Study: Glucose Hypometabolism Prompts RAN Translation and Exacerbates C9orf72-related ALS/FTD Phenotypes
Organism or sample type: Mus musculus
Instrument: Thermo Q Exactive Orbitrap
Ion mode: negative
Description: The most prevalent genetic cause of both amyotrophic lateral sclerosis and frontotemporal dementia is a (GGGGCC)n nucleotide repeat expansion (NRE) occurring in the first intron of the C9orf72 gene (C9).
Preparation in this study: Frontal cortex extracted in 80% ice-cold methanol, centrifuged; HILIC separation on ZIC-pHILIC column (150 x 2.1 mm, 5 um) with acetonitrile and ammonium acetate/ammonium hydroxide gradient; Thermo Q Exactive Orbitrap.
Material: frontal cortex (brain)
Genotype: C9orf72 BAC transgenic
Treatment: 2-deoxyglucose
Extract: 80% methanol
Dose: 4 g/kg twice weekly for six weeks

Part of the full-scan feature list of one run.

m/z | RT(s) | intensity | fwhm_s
296.977 | 768 | 4.9e4 | 14
899.789 | 768 | 4.7e4 | 18
172.025 | 768 | 4.2e4 | 15
335.879 | 768 | 2.9e4 | 21
402.994 | 769 | 1.8e5 | 12
199.001 | 769 | 5.0e4 | 18
474.812 | 769 | 4.6e4 | 17
434.864 | 769 | 4.1e4 | 28
549.052 | 771 | 3.3e5 | 12
394.846 | 771 | 1.9e5 | 19
216.013 | 771 | 8.3e4 | 73
484.986 | 771 | 5.0e4 | 9
454.838 | 771 | 4.0e4 | 25
184.061 | 771 | 3.8e4 | 52
239.023 | 771 | 3.4e4 | 14
150.019 | 771 | 3.4e4 | 52
378.886 | 771 | 2.5e4 | 26
435.119 | 772 | 2.5e5 | 14
160.025 | 772 | 1.6e5 | 13
352.890 | 772 | 1.3e5 | 22
241.059 | 772 | 5.6e4 | 28
283.987 | 772 | 3.7e4 | 16
125.900 | 773 | 5.1e4 | 6
446.976 | 773 | 4.6e4 | 10
314.064 | 773 | 3.0e4 | 10
331.984 | 775 | 5.4e4 | 17
417.020 | 775 | 4.8e4 | 14
256.917 | 775 | 3.4e4 | 22
119.001 | 775 | 3.0e4 | 36
454.813 | 775 | 2.7e4 | 17
319.043 | 776 | 1.5e5 | 14
980.313 | 776 | 5.0e4 | 14
229.954 | 776 | 3.3e4 | 28
315.879 | 777 | 6.7e4 | 16
256.910 | 777 | 5.1e4 | 19
190.035 | 777 | 4.2e4 | 27
280.909 | 777 | 2.5e4 | 23
236.902 | 778 | 1.5e5 | 22
208.018 | 778 | 7.9e4 | 34
272.924 | 778 | 6.4e4 | 19
274.872 | 778 | 5.3e4 | 21
220.046 | 778 | 4.7e4 | 12
161.009 | 778 | 4.1e4 | 14
346.947 | 778 | 3.9e4 | 18
372.857 | 778 | 2.4e4 | 12
425.080 | 780 | 3.1e5 | 14
374.846 | 780 | 1.1e5 | 14
392.857 | 780 | 1.1e5 | 17
332.890 | 780 | 9.1e4 | 17
255.913 | 780 | 6.7e4 | 21
253.924 | 780 | 4.7e4 | 14
410.867 | 780 | 4.3e4 | 16
202.943 | 780 | 3.9e4 | 22
96.995 | 780 | 3.0e4 | 17
251.052 | 780 | 2.9e4 | 19
328.937 | 780 | 2.8e4 | 22
227.032 | 780 | 2.7e4 | 9
240.018 | 781 | 2.2e5 | 13
234.913 | 781 | 2.0e5 | 14
312.891 | 781 | 2.0e5 | 13
348.912 | 781 | 7.0e4 | 12
350.901 | 781 | 6.0e4 | 17
296.869 | 781 | 5.3e4 | 17
523.057 | 781 | 5.2e4 | 13
336.887 | 781 | 4.5e4 | 28
356.861 | 781 | 4.2e4 | 23
316.876 | 781 | 4.1e4 | 18
426.889 | 781 | 3.3e4 | 12
276.895 | 781 | 3.2e4 | 17
434.813 | 781 | 2.9e4 | 10
313.004 | 781 | 2.6e4 | 18
330.901 | 782 | 2.0e5 | 10
194.906 | 782 | 1.3e5 | 18
125.900 | 782 | 6.6e4 | 18
408.879 | 782 | 4.9e4 | 10
390.868 | 782 | 4.7e4 | 13
390.954 | 782 | 3.9e4 | 17
242.991 | 782 | 3.6e4 | 9
284.947 | 782 | 3.4e4 | 9
358.887 | 782 | 2.8e4 | 21
338.988 | 784 | 2.2e5 | 10
341.012 | 784 | 6.0e4 | 13
272.883 | 784 | 4.6e4 | 18
398.955 | 784 | 4.2e4 | 7
132.982 | 784 | 3.5e4 | 36
369.010 | 784 | 3.5e4 | 17
372.970 | 784 | 3.1e4 | 16
414.977 | 784 | 2.7e4 | 8
271.033 | 785 | 1.0e5 | 21
210.008 | 786 | 4.4e4 | 10
298.931 | 786 | 3.5e4 | 19
260.975 | 786 | 3.2e4 | 19
128.040 | 788 | 3.3e4 | 19
257.176 | 788 | 3.1e4 | 42
133.054 | 789 | 2.4e5 | 9
168.991 | 789 | 1.3e5 | 19
272.947 | 789 | 1.0e5 | 27
308.968 | 789 | 6.6e4 | 10
131.091 | 789 | 4.5e4 | 323
119.025 | 789 | 3.0e4 | 138
